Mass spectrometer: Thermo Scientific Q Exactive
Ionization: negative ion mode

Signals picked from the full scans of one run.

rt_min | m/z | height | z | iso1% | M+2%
4.25 | 156.066 | 1.4e5 | - | - | -
4.25 | 240.028 | 1.4e5 | - | - | -
4.25 | 349.086 | 1.3e5 | - | - | -
4.25 | 88.004 | 1.3e5 | - | - | -
4.25 | 199.134 | 1.2e5 | - | - | -
4.25 | 213.149 | 1.1e5 | - | - | -
4.25 | 160.043 | 1.1e5 | - | - | -
4.25 | 281.041 | 1.0e5 | - | - | -
4.25 | 119.947 | 9.8e4 | - | - | -
4.25 | 241.181 | 8.3e4 | - | - | -
4.25 | 168.030 | 8.1e4 | - | - | -
4.25 | 178.014 | 7.9e4 | - | - | -
4.25 | 139.015 | 7.6e4 | - | - | -
4.25 | 200.093 | 7.1e4 | - | - | -
4.25 | 173.004 | 7.1e4 | - | - | -
4.25 | 227.165 | 7.0e4 | - | - | -
4.25 | 173.118 | 6.8e4 | - | - | -
4.25 | 139.076 | 6.3e4 | - | - | -
4.25 | 215.082 | 5.7e4 | - | - | -
4.25 | 159.102 | 5.5e4 | - | - | -
4.25 | 123.045 | 4.8e4 | - | - | -
4.25 | 276.978 | 4.8e4 | - | - | -
4.25 | 117.019 | 4.7e4 | - | - | -
4.25 | 211.134 | 4.7e4 | - | - | -
4.25 | 112.015 | 4.4e4 | - | - | -
4.25 | 134.025 | 4.3e4 | - | - | -
4.25 | 100.004 | 4.3e4 | - | - | -
4.25 | 191.046 | 4.2e4 | - | - | -
4.25 | 268.098 | 4.1e4 | - | - | -
4.25 | 100.040 | 4.1e4 | - | - | -
4.25 | 153.030 | 4.0e4 | - | - | -
4.25 | 167.046 | 3.8e4 | - | - | -
4.25 | 128.035 | 3.7e4 | - | - | -
4.25 | 187.134 | 3.6e4 | - | - | -
4.28 | 188.035 | 4.2e5 | - | - | -
4.28 | 85.029 | 4.1e5 | - | - | -
4.28 | 279.098 | 3.8e5 | - | - | -
4.28 | 235.181 | 3.8e5 | - | - | -
4.28 | 255.171 | 3.2e5 | - | - | -
4.28 | 345.087 | 3.0e5 | - | - | -
4.28 | 184.061 | 3.0e5 | - | - | -
4.28 | 128.071 | 2.8e5 | - | - | -
4.28 | 233.002 | 2.3e5 | - | - | -
4.28 | 162.019 | 2.2e5 | - | - | -
4.28 | 762.508 | 2.2e5 | 1 | 33 | -
4.28 | 214.072 | 1.9e5 | - | - | -
4.28 | 738.507 | 1.8e5 | 1 | 45 | -
4.28 | 183.041 | 1.8e5 | - | - | -
4.28 | 195.088 | 1.7e5 | - | - | -
4.28 | 132.045 | 1.5e5 | - | - | -
4.28 | 141.092 | 1.4e5 | - | - | -
4.28 | 790.539 | 1.4e5 | - | - | -
4.28 | 161.035 | 1.2e5 | - | - | -
4.28 | 150.056 | 1.2e5 | - | - | -
4.28 | 185.118 | 1.2e5 | - | - | -
4.28 | 181.073 | 1.2e5 | - | - | -
4.28 | 84.020 | 1.1e5 | - | - | -
4.28 | 170.046 | 1.1e5 | - | - | -
4.28 | 185.035 | 1.1e5 | - | - | -
4.28 | 196.061 | 1.1e5 | - | - | -
4.28 | 140.035 | 1.0e5 | - | - | -
4.28 | 764.524 | 9.6e4 | - | - | -
4.28 | 192.030 | 8.6e4 | - | - | -
4.28 | 96.970 | 8.4e4 | - | - | -
4.28 | 94.030 | 8.3e4 | - | - | -
4.28 | 126.019 | 8.1e4 | - | - | -
4.28 | 203.046 | 8.1e4 | - | - | -
4.28 | 125.035 | 8.0e4 | - | - | -
4.28 | 311.223 | 7.9e4 | - | - | -
4.28 | 176.035 | 7.8e4 | - | - | -
4.28 | 201.113 | 7.3e4 | - | - | -
4.28 | 187.097 | 7.2e4 | - | - | -
4.28 | 122.025 | 7.1e4 | - | - | -
4.28 | 315.254 | 6.8e4 | - | - | -
4.28 | 106.041 | 6.8e4 | - | - | -
4.28 | 178.051 | 6.6e4 | - | - | -
4.28 | 127.076 | 6.5e4 | - | - | -
4.28 | 71.013 | 6.1e4 | - | - | -
4.28 | 170.082 | 5.6e4 | - | - | -
4.28 | 175.051 | 5.3e4 | - | - | -
4.28 | 206.082 | 5.2e4 | - | - | -
4.28 | 113.035 | 4.9e4 | - | - | -
4.28 | 189.030 | 4.9e4 | - | - | -
4.28 | 114.019 | 4.8e4 | - | - | -
4.28 | 112.040 | 4.4e4 | - | - | -
4.28 | 169.087 | 4.3e4 | - | - | -
4.28 | 186.067 | 4.3e4 | - | - | -
4.28 | 183.102 | 4.3e4 | - | - | -
4.28 | 99.045 | 4.2e4 | - | - | -
4.28 | 113.061 | 4.0e4 | - | - | -
4.28 | 137.035 | 4.0e4 | - | - | -
4.30 | 184.051 | 4.1e5 | - | - | -
4.30 | 98.025 | 2.4e5 | - | - | -
4.30 | 165.078 | 2.3e5 | - | - | -
4.30 | 154.051 | 1.8e5 | - | - | -
4.30 | 215.015 | 1.8e5 | - | - | -
4.30 | 263.115 | 1.3e5 | - | - | -
4.30 | 297.134 | 1.3e5 | - | - | -
4.30 | 261.034 | 1.1e5 | - | - | -
4.30 | 124.040 | 1.0e5 | - | - | -
4.30 | 134.894 | 1.0e5 | - | - | -
4.30 | 122.072 | 7.1e4 | - | - | -
4.30 | 137.083 | 6.3e4 | - | - | -
4.30 | 217.012 | 5.6e4 | - | - | -
4.30 | 357.155 | 5.6e4 | - | - | -
4.30 | 111.009 | 4.1e4 | - | - | -
4.33 | 146.908 | 1.6e5 | - | - | -
4.33 | 868.606 | 1.5e5 | 1 | 53 | -
4.33 | 840.575 | 1.3e5 | 1 | 40 | -
4.33 | 870.586 | 1.3e5 | 1 | 53 | -
4.33 | 842.555 | 9.2e4 | 1 | 53 | -
4.33 | 168.056 | 8.3e4 | - | - | -
4.33 | 148.906 | 7.7e4 | - | - | -
4.33 | 866.554 | 5.2e4 | - | - | -
4.35 | 279.092 | 5.1e4 | - | - | -
4.35 | 306.103 | 4.4e4 | - | - | -
4.35 | 197.093 | 4.3e4 | - | - | -
4.35 | 844.606 | 4.0e4 | - | - | -
4.37 | 232.924 | 6.1e4 | - | - | -
4.37 | 155.947 | 4.4e4 | - | - | -
4.37 | 846.586 | 4.0e4 | - | - | -
4.40 | 251.097 | 1.4e5 | - | - | -
4.40 | 194.906 | 1.3e5 | - | - | -
4.40 | 281.108 | 9.0e4 | - | - | -
4.40 | 116.072 | 7.6e4 | - | - | -
4.40 | 816.575 | 6.4e4 | 1 | 46 | -
4.40 | 818.554 | 5.7e4 | 1 | 50 | -
4.40 | 229.009 | 3.6e4 | - | - | -
4.45 | 187.051 | 2.1e5 | 1 | 12 | -
4.47 | 173.957 | 1.0e5 | 1 | 14 | -
4.47 | 336.898 | 9.0e4 | 1 | 23 | -
4.47 | 295.087 | 7.7e4 | - | - | -
4.47 | 212.068 | 5.7e4 | - | - | -
4.47 | 263.052 | 5.5e4 | - | - | -
4.47 | 172.061 | 4.1e4 | - | - | -
4.50 | 258.921 | 1.6e5 | - | - | -
4.50 | 112.985 | 1.5e5 | - | - | -
4.50 | 276.931 | 1.1e5 | - | - | -
4.50 | 300.968 | 7.1e4 | - | - | -
4.50 | 194.940 | 6.3e4 | - | - | -
4.50 | 298.913 | 5.6e4 | - | - | -
4.50 | 200.056 | 4.4e4 | - | - | -
4.50 | 257.925 | 3.8e4 | - | - | -
4.52 | 181.062 | 3.9e5 | 1 | 8 | -
4.52 | 166.983 | 1.1e5 | - | - | -
4.55 | 130.931 | 1.1e5 | - | - | -
4.55 | 78.986 | 7.1e4 | - | - | -
4.55 | 132.929 | 5.0e4 | - | - | -
4.57 | 99.006 | 1.5e5 | - | - | -
4.57 | 146.082 | 5.8e4 | - | - | -
4.60 | 119.035 | 4.0e4 | - | - | -
4.62 | 95.010 | 1.0e5 | - | - | -
4.62 | 188.905 | 4.8e4 | - | - | -
4.62 | 221.030 | 4.4e4 | - | - | -
4.62 | 236.953 | 4.4e4 | - | - | -
4.64 | 235.953 | 3.7e5 | - | - | -
4.64 | 313.931 | 5.3e4 | - | - | -
4.64 | 135.031 | 5.0e4 | - | - | -
4.67 | 94.951 | 1.1e5 | - | - | -
4.67 | 158.126 | 6.8e4 | - | - | -
4.69 | 86.025 | 1.4e5 | - | - | -
4.69 | 182.988 | 4.0e4 | - | - | -
4.74 | 105.989 | 6.6e4 | - | - | -
4.74 | 100.985 | 6.0e4 | - | - | -
4.77 | 124.051 | 1.7e5 | - | - | -
4.77 | 134.973 | 7.6e4 | - | - | -
4.79 | 278.000 | 8.3e4 | - | - | -
4.82 | 157.997 | 7.6e4 | - | - | -
4.82 | 160.067 | 3.7e4 | - | - | -
4.84 | 95.010 | 8.6e4 | - | - | -
4.89 | 109.041 | 2.8e5 | 1 | 7 | -
4.89 | 105.038 | 9.8e4 | - | - | -
4.89 | 205.062 | 9.3e4 | - | - | -
4.89 | 159.009 | 8.1e4 | - | - | -
4.89 | 119.035 | 4.4e4 | - | - | -
4.92 | 96.977 | 2.0e5 | - | - | -
5.01 | 136.040 | 1.6e5 | - | - | -
5.01 | 156.991 | 6.1e4 | - | - | -
5.01 | 217.109 | 3.6e4 | - | - | -
5.04 | 247.120 | 1.3e5 | 1 | 12 | -
5.06 | 157.998 | 8.2e4 | - | - | -
5.09 | 335.125 | 2.1e5 | 1 | 15 | -
5.09 | 209.045 | 1.8e5 | - | - | -
5.09 | 94.951 | 9.5e4 | - | - | -
5.09 | 305.114 | 5.9e4 | - | - | -
5.09 | 184.061 | 5.2e4 | - | - | -
5.09 | 398.120 | 4.1e4 | - | - | -
5.09 | 102.038 | 3.9e4 | - | - | -
5.14 | 80.965 | 3.9e4 | - | - | -
5.16 | 95.010 | 9.4e4 | - | - | -
5.19 | 110.025 | 1.2e5 | - | - | -
5.19 | 160.067 | 3.8e4 | - | - | -
5.19 | 149.944 | 3.7e4 | - | - | -
5.21 | 224.165 | 5.7e4 | - | - | -
5.24 | 176.983 | 7.1e4 | - | - | -
5.24 | 151.051 | 4.0e4 | - | - | -
5.26 | 158.126 | 5.2e4 | - | - | -
5.26 | 215.837 | 4.8e4 | - | - | -
5.29 | 283.083 | 1.3e5 | - | - | -
5.29 | 96.009 | 1.1e5 | - | - | -
